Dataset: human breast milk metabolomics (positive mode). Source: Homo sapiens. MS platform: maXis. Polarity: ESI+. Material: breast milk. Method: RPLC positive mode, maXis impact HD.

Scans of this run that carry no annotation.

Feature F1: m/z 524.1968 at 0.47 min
mass = 119.049 123.045 136.076 137.078 147.046 165.055 166.057 182.081 183.085 184.075
Rel. Int. = 11 17 75 9 12 100 13 98 12 3

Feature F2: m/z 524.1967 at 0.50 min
mass = 91.041 95.060 118.062 119.049 123.043 123.066 124.048 129.104 136.076 137.078 140.981 142.060 144.067 145.050 147.044 148.049 154.071 165.055 166.057 182.081 183.083 184.074 242.047 319.020 365.102
Rel. Int. = 8 4 3 10 13 4 7 3 74 17 4 3 3 6 15 3 5 100 8 86 8 10 3 3 4

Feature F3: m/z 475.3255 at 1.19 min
mass = 114.092 158.080 177.028 181.071 185.019 189.015 195.020 204.052 206.973 211.175 219.995 227.176 244.966 247.033 249.158 250.155 254.963 259.055 262.155 267.001 279.035 298.956 321.052 332.956 361.063 365.105 365.161 394.865
Rel. Int. = 10 8 10 7 8 9 8 8 8 9 8 7 8 10 100 18 13 9 9 7 9 8 10 8 7 19 8 10

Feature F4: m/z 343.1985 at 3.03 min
mass = 49.917 83.061 84.078 86.097 98.980 99.044 101.025 102.091 103.096 106.053 110.093 111.099 123.120 124.120 131.090 132.979 145.051 145.103 154.059 202.108 202.966 210.165 214.968 223.964 228.124 243.054 297.144 321.080
Rel. Int. = 8 10 8 9 9 18 9 11 8 12 9 8 13 12 8 11 18 8 9 100 10 8 8 9 8 8 8 8

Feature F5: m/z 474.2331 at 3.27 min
mass = 99.045 108.045 111.042 123.114 124.122 133.057 156.011 156.078 157.081 159.030 159.062 201.034 203.058 210.145 211.066 216.119 218.024 220.081 220.116 260.114 261.118 283.088 311.085 315.180 318.074 325.150 353.091 474.232
Rel. Int. = 10 26 11 27 16 9 11 28 19 13 10 9 37 9 10 21 12 12 10 100 11 13 16 10 11 10 14 11

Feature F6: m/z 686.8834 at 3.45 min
mass = 110.072 113.070 119.083 178.051 183.150 184.153 195.077 205.117 211.144 212.104 230.114 252.109 282.181 308.687 325.185 334.186 365.208 365.705 405.219 413.730 415.260 448.228 456.772 505.282 519.275 572.330 572.832 615.366
Rel. Int. = 40 18 47 39 87 25 82 28 89 23 100 65 43 22 20 31 52 39 20 25 21 47 42 19 46 21 22 25

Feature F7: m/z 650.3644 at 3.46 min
mass = 115.086 130.086 136.074 148.120 169.133 171.150 183.151 185.091 197.131 198.125 199.107 199.145 200.144 209.087 211.142 214.162 226.118 226.154 227.102 277.084 338.124 373.155 376.153 390.171 409.278 411.221 423.233 575.831
Rel. Int. = 49 23 24 32 73 80 34 24 31 53 79 98 36 30 40 22 100 65 35 24 32 28 31 22 32 23 33 25

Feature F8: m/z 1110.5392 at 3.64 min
mass = 172.059 184.152 191.111 211.146 212.146 231.139 248.159 281.058 286.177 287.187 302.144 369.077 574.855 792.912 800.464 837.046 865.499 886.260 888.764 890.395 958.560 967.102 1019.898 1026.893 1036.553 1056.591 1106.910 1110.542
Rel. Int. = 8 9 9 12 8 10 8 8 100 20 10 10 8 9 8 8 8 8 8 8 8 8 9 8 8 9 10 10

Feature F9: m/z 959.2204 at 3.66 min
mass = 143.118 171.114 183.149 184.153 189.124 211.145 212.148 286.176 287.178 385.244 858.403
Rel. Int. = 4 5 29 3 11 21 4 100 23 9 4

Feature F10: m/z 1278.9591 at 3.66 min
mass = 138.055 204.085 205.087 211.139 286.169 301.208 460.155 749.379 770.674 836.931 858.901 912.746 929.918 966.236 973.734 1003.414 1018.285 1043.507 1055.053 1161.229 1174.904 1196.534 1217.577 1238.321 1272.274 1274.308 1275.303 1278.973
Rel. Int. = 17 25 16 14 13 14 14 15 21 15 34 14 13 13 14 14 21 21 15 18 14 15 15 15 13 14 16 100

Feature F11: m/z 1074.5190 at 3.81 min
mass = 115.041 167.030 168.065 183.148 183.185 204.089 211.145 211.184 212.156 230.800 286.176 287.176 288.182 302.169 303.174 346.079 451.692 547.940 552.257 627.336 665.371 766.861 774.349 807.408 895.367 906.536 940.393 1019.771
Rel. Int. = 11 10 10 22 13 18 43 14 10 10 100 47 11 13 10 10 10 10 10 10 10 10 10 10 10 12 10 12

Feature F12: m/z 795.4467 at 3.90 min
mass = 115.087 126.053 129.104 147.111 171.114 181.099 187.150 216.134 217.132 224.107 226.121 226.156 244.166 245.130 245.167 268.128 313.201 339.200 460.251 508.235 582.363 591.343 591.828 593.366 634.382 704.339 732.331 769.428
Rel. Int. = 19 20 29 22 22 18 18 18 24 17 53 32 100 22 19 27 19 28 19 34 39 19 27 17 19 18 31 22

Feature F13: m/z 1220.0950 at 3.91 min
mass = 136.077 138.051 168.061 183.148 183.174 211.143 286.176 305.078 329.197 336.214 366.138 497.216 614.128 802.439 875.922 936.861 966.899 1010.556 1032.264 1041.004 1139.527 1148.820 1159.754 1179.796 1186.175 1205.677 1210.044 1220.090
Rel. Int. = 12 19 13 18 14 38 100 11 13 14 14 11 11 12 12 12 12 13 14 12 13 13 12 13 12 12 12 11

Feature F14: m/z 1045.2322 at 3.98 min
mass = 110.072 115.050 169.133 183.151 197.129 205.121 211.145 230.111 243.108 252.112 258.110 280.167 298.177 372.150 373.156 415.261 426.234 485.234 598.317 644.830 645.337 645.837 701.379 782.900 785.467 808.421 862.473 917.507
Rel. Int. = 53 25 39 41 37 47 37 25 88 31 26 37 39 100 33 26 38 64 55 33 29 26 37 27 26 25 45 24

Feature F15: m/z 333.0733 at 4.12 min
mass = 92.061 108.045 124.118 131.051 140.154 141.096 155.013 156.080 160.035 161.050 170.059 182.040 182.145 187.156 190.033 212.049 215.064 221.105 221.987 240.017 241.891 245.107 248.073 250.006 250.027 285.133 311.080 333.071
Rel. Int. = 9 8 10 9 13 10 8 9 11 9 8 8 8 10 8 9 9 10 8 8 9 9 9 10 11 9 9 100

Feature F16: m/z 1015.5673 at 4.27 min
mass = 100.074 115.087 120.084 129.105 169.097 197.160 204.133 205.098 206.105 211.148 226.120 244.126 268.168 299.203 310.216 340.177 367.238 410.242 411.236 454.247 679.406 698.371 771.414 867.474 871.809 884.506 933.509 934.499
Rel. Int. = 21 27 37 40 56 24 24 38 21 45 100 26 53 28 21 28 49 21 28 24 25 27 32 21 21 27 24 22

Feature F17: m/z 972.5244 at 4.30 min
mass = 101.070 115.085 116.073 120.081 129.105 198.125 213.089 226.119 242.147 245.096 294.179 328.167 339.203 341.147 341.191 344.164 426.238 454.265 457.251 507.224 508.224 734.324 845.422 846.416 857.942 914.987 920.562 972.527
Rel. Int. = 20 28 21 28 21 25 15 100 18 22 16 15 41 22 15 29 18 33 22 31 18 14 24 16 18 16 17 32

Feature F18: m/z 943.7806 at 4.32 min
mass = 117.103 136.075 169.135 183.150 197.128 205.119 211.145 228.134 230.114 252.114 280.164 282.179 298.175 298.217 299.172 365.208 412.254 448.227 449.231 470.268 525.334 572.328 572.828 587.369 638.421 729.401 862.474 939.540
Rel. Int. = 19 26 22 66 31 46 23 59 35 19 29 21 19 22 100 22 23 37 19 25 34 23 36 20 31 26 23 23

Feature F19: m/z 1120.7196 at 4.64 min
mass = 115.087 129.105 136.077 141.099 169.097 169.134 183.149 184.153 198.124 211.146 217.136 226.119 245.127 261.125 268.165 282.181 297.154 340.164 367.232 410.240 453.248 465.209 473.241 480.322 566.324 593.305 683.368 788.426
Rel. Int. = 27 33 40 21 21 38 72 29 38 52 54 100 37 26 54 27 23 41 40 41 45 31 33 24 21 21 26 21

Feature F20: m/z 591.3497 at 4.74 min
mass = 84.083 91.054 104.108 117.075 154.067 178.077 184.076 191.089 204.095 218.110 233.134 245.113 246.981 255.087 258.936 259.039 277.076 278.190 279.193 316.194 337.246 347.189 406.888 410.932 429.891 443.336 459.228 501.978
Rel. Int. = 10 8 9 9 8 7 20 14 7 7 23 8 12 8 9 7 7 100 21 9 8 7 9 7 8 7 7 7

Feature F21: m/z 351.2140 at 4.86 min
mass = 79.056 91.055 95.089 104.109 105.032 107.049 111.044 118.071 121.065 125.063 125.092 133.065 133.102 135.085 153.054 155.087 155.105 161.091 173.099 173.117 177.105 179.145 201.087 204.879 267.028 344.897 349.198 351.215
Rel. Int. = 13 10 13 12 10 22 11 9 11 10 9 16 9 11 9 10 11 9 12 10 14 10 11 9 10 10 22 100

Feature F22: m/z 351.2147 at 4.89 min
mass = 91.058 94.072 95.050 95.087 97.102 104.067 105.071 107.047 111.086 119.087 121.063 133.064 133.103 140.070 145.097 151.112 155.101 165.102 167.071 241.204 247.209 248.953 270.894 274.208 292.227 294.242 349.196 351.214
Rel. Int. = 11 17 15 13 13 16 15 10 12 9 16 12 11 10 10 10 9 9 19 9 9 20 10 9 11 11 17 100

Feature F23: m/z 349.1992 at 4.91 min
mass = 83.052 91.053 93.072 104.056 107.050 107.092 108.090 111.042 119.085 121.063 122.069 128.066 137.095 149.065 151.115 202.126 207.139 217.077 225.108 243.215 261.145 263.092 285.102 294.205 301.150 313.178 331.186 349.199
Rel. Int. = 7 8 12 7 10 10 7 7 13 14 9 6 7 6 10 7 8 7 8 6 29 6 7 7 7 13 8 100

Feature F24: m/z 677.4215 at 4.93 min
mass = 120.080 225.110 261.144 331.178 349.199 350.202 351.215 352.218
Rel. Int. = 4 4 13 3 100 28 89 23

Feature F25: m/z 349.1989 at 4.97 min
mass = 81.033 95.089 105.074 106.074 107.057 108.087 123.078 125.095 134.103 137.091 143.085 144.090 158.002 174.128 196.987 201.048 217.960 225.110 226.113 246.044 254.107 261.145 262.153 263.152 273.104 277.116 283.165 349.197
Rel. Int. = 7 14 10 6 8 7 6 7 8 7 8 12 6 8 6 7 6 29 7 7 6 38 7 6 6 7 7 100

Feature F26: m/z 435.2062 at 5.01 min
mass = 107.048 113.115 124.088 130.122 139.112 156.010 174.097 186.036 188.142 189.148 202.156 204.043 206.043 206.152 212.106 218.155 230.157 232.166 233.140 246.150 249.135 250.143 262.140 264.158 265.164 295.133 321.102 435.206
Rel. Int. = 19 16 100 15 40 33 19 50 18 18 26 43 16 15 19 14 15 17 21 40 22 16 14 39 15 15 16 83

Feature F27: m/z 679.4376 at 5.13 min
mass = 225.109 349.168 349.199 350.204 351.214 352.217 353.230 354.229 373.194
Rel. Int. = 6 4 19 5 100 17 9 4 6

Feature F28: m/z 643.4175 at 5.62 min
mass = 116.892 136.025 213.008 223.785 241.155 242.011 261.161 315.177 319.216 327.156 330.169 331.189 333.204 333.249 334.208 335.221 337.110 337.231 349.144 355.135 357.078 411.231 429.105 473.106 485.053 502.175 537.171 624.978
Rel. Int. = 5 5 5 4 4 4 4 4 5 4 5 6 100 9 14 11 5 10 5 4 4 4 4 4 4 4 4 4

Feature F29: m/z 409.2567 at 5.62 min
mass = 107.090 123.016 123.040 145.106 150.135 154.062 156.999 161.129 169.100 172.104 200.077 207.005 220.987 221.010 227.107 264.077 271.247 273.021 295.160 310.939 326.043 331.153 351.162 367.174 371.218 390.273 407.238 409.256
Rel. Int. = 9 9 10 13 9 13 9 9 10 10 12 10 10 9 9 10 10 10 11 10 9 12 11 11 9 11 10 100

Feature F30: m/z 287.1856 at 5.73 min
mass = 84.087 85.032 90.976 101.952 111.000 115.055 116.059 124.997 126.911 131.006 135.046 136.050 143.048 151.097 152.980 161.906 163.969 171.043 173.066 188.032 192.190 193.994 199.057 201.056 202.060 203.066 226.945 230.933
Rel. Int. = 9 12 10 13 11 26 10 10 9 10 24 10 43 17 9 9 12 30 9 9 11 9 10 100 16 10 13 10

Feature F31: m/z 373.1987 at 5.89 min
mass = 85.118 91.054 125.095 128.991 136.087 142.027 143.083 149.099 163.080 171.145 197.121 199.046 207.119 211.202 218.938 223.146 245.109 249.115 268.263 269.268 269.995 281.161 284.165 315.148 317.166 319.226 341.251 373.193
Rel. Int. = 9 10 9 8 12 8 8 8 9 10 9 9 8 8 11 9 13 8 100 29 8 11 14 8 17 10 8 15

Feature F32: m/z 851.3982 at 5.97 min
mass = 226.114 282.144 335.221 357.205 437.194 438.195 439.197 439.269
Rel. Int. = 3 4 5 4 100 29 12 3

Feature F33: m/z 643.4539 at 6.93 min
mass = 87.991 109.100 120.101 133.085 217.080 249.028 251.133 286.143 307.170 316.193 317.208 318.212 319.203 339.206 343.224 344.221 349.148 349.234 350.239 350.289 351.246 367.158 368.159 403.120 455.413 577.169 614.374 641.339
Rel. Int. = 7 7 7 7 7 7 7 7 8 7 100 30 7 7 14 10 19 99 31 11 8 13 7 7 8 7 7 11

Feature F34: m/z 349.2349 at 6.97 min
mass = 83.053 95.089 97.969 119.084 123.080 123.119 124.081 144.989 156.999 161.060 175.117 187.139 194.942 199.065 202.998 213.161 216.983 219.093 227.146 249.071 251.105 265.132 265.155 275.111 283.151 308.259 347.241 349.234
Rel. Int. = 10 9 13 8 20 8 7 7 7 10 8 9 9 10 9 10 8 8 9 7 8 7 9 7 11 7 7 100

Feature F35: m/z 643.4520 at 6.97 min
mass = 317.208 349.146 349.235 350.238 351.243 367.155
Rel. Int. = 12 3 100 21 4 9

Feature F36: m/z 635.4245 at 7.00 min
mass = 127.117 133.103 171.026 171.099 201.096 208.104 223.134 261.094 277.218 305.216 317.208 318.212 321.240 326.229 334.994 337.210 339.190 340.191 341.207 341.905 342.207 342.976 343.224 344.221 357.164 429.815 429.999 455.112
Rel. Int. = 6 4 5 4 5 5 7 5 5 5 29 8 8 5 5 5 100 28 38 5 5 5 11 4 5 5 5 5

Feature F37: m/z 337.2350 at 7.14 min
mass = 90.948 116.972 126.968 130.998 144.992 151.019 158.975 165.038 174.991 177.005 189.008 199.028 203.050 205.014 205.068 207.084 221.113 251.077 253.087 255.103 269.082 271.100 273.117 275.155 291.126 292.125 293.167 309.137
Rel. Int. = 14 19 20 18 14 36 17 31 24 17 14 14 20 15 16 20 44 24 22 35 59 88 37 20 100 14 14 31

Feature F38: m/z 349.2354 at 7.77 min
mass = 72.972 94.064 96.077 97.104 107.048 119.086 122.035 128.063 131.083 134.990 141.130 161.151 163.113 165.135 180.139 181.154 205.059 209.126 212.166 230.143 233.117 249.143 254.170 261.146 262.153 308.260 309.263 349.233
Rel. Int. = 7 5 5 5 5 6 4 4 9 5 6 5 5 5 5 6 5 5 11 5 5 5 5 100 8 11 11 7

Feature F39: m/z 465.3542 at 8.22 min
mass = 57.039 105.073 123.089 137.095 137.135 141.998 153.076 156.107 157.059 167.033 171.134 177.115 206.949 212.092 223.069 265.089 274.824 280.252 295.092 349.207 353.244 384.799 396.839 418.718 437.243 442.119 463.226 465.354
Rel. Int. = 12 9 11 10 16 8 9 9 10 10 29 8 10 10 8 9 8 12 9 8 16 10 11 11 9 11 9 100

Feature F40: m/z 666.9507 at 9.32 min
mass = 87.046 88.046 89.062 146.102 172.107 173.133 184.893 195.096 201.104 219.138 229.079 229.154 233.182 242.957 269.113 280.125 306.878 339.147 341.185 349.251 365.104 460.381 475.283 516.371 622.025 636.424 646.421 646.955
Rel. Int. = 72 57 72 58 57 52 58 55 52 62 57 64 57 59 58 52 56 53 57 58 55 54 53 59 100 52 62 67

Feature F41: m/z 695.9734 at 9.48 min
mass = 85.077 86.924 87.044 88.052 99.079 101.063 107.966 163.037 170.115 175.138 177.118 200.130 203.129 206.136 226.961 243.892 255.159 261.167 337.809 341.206 343.223 361.192 510.720 534.324 590.363 649.427 675.453 675.950
Rel. Int. = 32 43 94 27 33 34 49 30 31 28 31 33 100 33 37 32 38 53 28 45 32 33 29 42 28 32 62 85

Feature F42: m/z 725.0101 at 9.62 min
mass = 75.923 87.045 99.081 103.850 115.079 135.109 139.070 145.089 146.095 157.135 200.125 203.130 204.137 247.173 261.176 268.824 341.199 365.110 390.266 399.239 515.344 533.338 545.401 555.915 633.689 690.456 704.473 704.994
Rel. Int. = 22 100 22 23 28 23 25 30 21 25 27 52 21 21 24 22 33 60 23 39 21 31 25 22 22 30 36 21

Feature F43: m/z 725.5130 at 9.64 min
mass = 87.046 88.051 99.083 117.094 118.000 145.090 151.019 200.126 203.130 204.133 233.178 241.871 247.177 248.981 261.177 314.007 318.880 319.222 327.822 346.810 352.812 417.260 475.299 476.301 570.864 620.421 704.482 704.982
Rel. Int. = 100 40 38 56 33 74 35 46 88 33 34 32 35 37 69 35 33 38 32 37 34 44 60 44 35 36 65 46

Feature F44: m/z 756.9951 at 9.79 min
mass = 87.045 88.060 115.077 117.090 164.905 184.081 197.113 200.125 203.130 233.176 261.177 265.144 284.824 285.822 291.212 313.214 341.203 343.215 359.195 417.238 470.352 487.324 689.447 733.489 733.995 734.502 734.895 756.991
Rel. Int. = 32 13 9 10 9 9 9 8 26 8 12 10 8 8 9 9 12 8 12 9 8 8 12 10 8 12 9 100

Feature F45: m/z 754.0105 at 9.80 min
mass = 87.044 90.086 97.067 117.092 145.085 175.131 187.036 190.971 200.121 203.130 216.920 226.954 229.146 255.153 313.204 316.215 323.088 341.192 359.201 400.300 430.312 475.296 552.889 577.012 591.362 707.463 733.977 734.498
Rel. Int. = 100 22 21 76 22 34 18 21 32 52 20 21 19 18 19 19 24 39 27 19 19 25 21 21 19 24 27 24

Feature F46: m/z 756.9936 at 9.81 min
mass = 87.043 88.048 100.031 115.079 145.081 157.107 164.000 213.012 226.953 254.998 255.093 261.163 284.816 303.150 325.139 357.198 359.205 365.108 402.099 572.703 591.369 631.401 662.831 708.473 733.494 741.013 755.456 756.993
Rel. Int. = 12 15 9 9 11 11 10 9 13 10 9 9 19 9 9 9 9 12 9 9 12 22 9 10 15 10 11 100

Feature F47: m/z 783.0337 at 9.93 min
mass = 57.061 79.059 87.045 88.047 107.963 115.075 117.091 145.085 175.138 203.130 204.129 216.920 216.980 229.139 236.161 261.172 316.211 319.210 343.289 365.122 366.127 410.763 417.250 591.376 689.448 762.511 763.010 780.502
Rel. Int. = 16 18 100 18 16 17 29 25 23 30 38 25 16 40 18 19 16 18 18 16 21 23 23 18 22 28 22 19

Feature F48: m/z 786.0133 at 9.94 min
mass = 87.044 101.071 115.081 118.971 145.086 163.103 184.082 184.238 200.122 203.126 229.137 271.195 280.175 284.296 302.829 341.194 359.202 365.100 417.248 457.289 504.748 532.324 591.369 592.373 762.523 763.010 763.525 786.018
Rel. Int. = 14 8 7 7 11 7 9 7 7 24 15 7 7 7 8 9 9 11 16 7 7 9 8 7 8 17 8 100

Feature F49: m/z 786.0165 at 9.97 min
mass = 87.046 92.984 108.083 117.089 184.078 203.131 204.131 205.047 261.164 319.210 324.204 341.190 357.247 359.203 399.237 422.146 444.254 475.282 515.318 649.404 707.462 762.516 763.017 763.507 765.501 766.511 778.526 786.013
Rel. Int. = 21 12 10 13 15 28 12 11 18 10 10 13 10 17 15 10 10 18 12 16 11 22 19 13 23 13 11 100

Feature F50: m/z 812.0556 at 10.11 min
mass = 87.044 99.081 115.075 117.091 139.072 145.086 175.132 175.953 185.087 197.116 200.127 203.129 226.959 231.157 258.162 261.170 341.196 399.235 417.243 427.262 473.270 475.284 475.318 515.321 591.367 706.421 707.443 792.529
Rel. Int. = 100 23 25 56 26 41 34 19 20 21 37 68 28 22 20 34 29 42 64 20 18 38 23 18 19 21 28 21

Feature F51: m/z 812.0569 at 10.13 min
mass = 87.046 115.076 117.092 145.086 157.120 200.121 203.128 205.133 226.951 233.913 243.938 261.166 262.176 287.183 319.212 369.883 417.255 475.294 533.326 591.377 649.410 689.435 702.496 707.446 765.503 766.502 791.513 809.524
Rel. Int. = 100 40 50 49 43 78 85 44 44 37 41 87 43 36 43 34 51 39 46 56 39 43 35 41 43 46 36 38
